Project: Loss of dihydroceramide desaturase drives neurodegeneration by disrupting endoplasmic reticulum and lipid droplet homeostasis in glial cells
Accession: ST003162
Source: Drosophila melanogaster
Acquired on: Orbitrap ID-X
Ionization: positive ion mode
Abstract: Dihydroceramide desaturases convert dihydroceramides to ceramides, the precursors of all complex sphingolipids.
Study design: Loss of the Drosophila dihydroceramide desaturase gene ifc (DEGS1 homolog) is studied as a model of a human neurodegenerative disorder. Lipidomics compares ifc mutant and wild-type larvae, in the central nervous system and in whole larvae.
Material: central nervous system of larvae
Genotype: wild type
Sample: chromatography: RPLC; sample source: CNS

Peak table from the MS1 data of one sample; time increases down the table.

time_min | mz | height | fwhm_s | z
2.33 | 583.393 | 5.1e4 | 5 | -
2.34 | 474.298 | 2.8e5 | 4 | 1
2.35 | 390.337 | 7.5e4 | 4 | 1
2.36 | 450.291 | 2.1e5 | 5 | 1
2.37 | 388.242 | 1.3e5 | 4 | 1
2.37 | 281.111 | 1.6e5 | 8 | 1
2.37 | 281.138 | 8.4e4 | 10 | -
2.38 | 488.301 | 3.0e5 | 6 | 1
2.38 | 516.332 | 2.3e5 | 6 | 1
2.38 | 437.194 | 7.8e4 | 7 | 1
2.38 | 561.380 | 7.2e4 | 5 | 2
2.38 | 490.806 | 5.4e4 | 5 | 2
2.39 | 570.825 | 5.6e4 | 4 | 2
2.41 | 616.463 | 9.7e4 | 9 | 1
2.41 | 542.390 | 5.8e4 | 6 | 3
2.41 | 539.366 | 7.1e4 | 4 | 2
2.42 | 353.107 | 2.0e5 | 6 | 1
2.43 | 502.280 | 2.6e5 | 4 | 1
2.43 | 574.301 | 1.0e5 | 4 | 1
2.43 | 530.311 | 6.1e4 | 4 | 1
2.43 | 544.327 | 1.8e5 | 4 | 1
2.43 | 457.222 | 1.1e5 | 4 | 1
2.43 | 616.348 | 6.3e4 | 4 | 1
2.43 | 738.529 | 6.3e4 | 6 | 2
2.43 | 474.249 | 5.4e4 | 4 | 1
2.43 | 558.343 | 5.4e4 | 4 | 1
2.44 | 230.248 | 8.7e4 | 6 | 1
2.44 | 513.039 | 6.1e4 | 5 | 3
2.45 | 356.316 | 9.7e4 | 5 | 1
2.45 | 717.017 | 6.7e4 | 5 | -
2.45 | 517.353 | 6.4e4 | 5 | 2
2.45 | 498.364 | 5.0e4 | 6 | 3
2.45 | 690.338 | 5.1e4 | 4 | 1
2.46 | 778.391 | 9.2e4 | 4 | 1
2.47 | 694.502 | 9.2e4 | 6 | 2
2.47 | 734.364 | 8.4e4 | 4 | 1
2.47 | 822.417 | 7.9e4 | 4 | 1
2.47 | 716.516 | 8.4e4 | 5 | -
2.47 | 413.196 | 6.7e4 | 8 | -
2.47 | 495.340 | 5.4e4 | 4 | 2
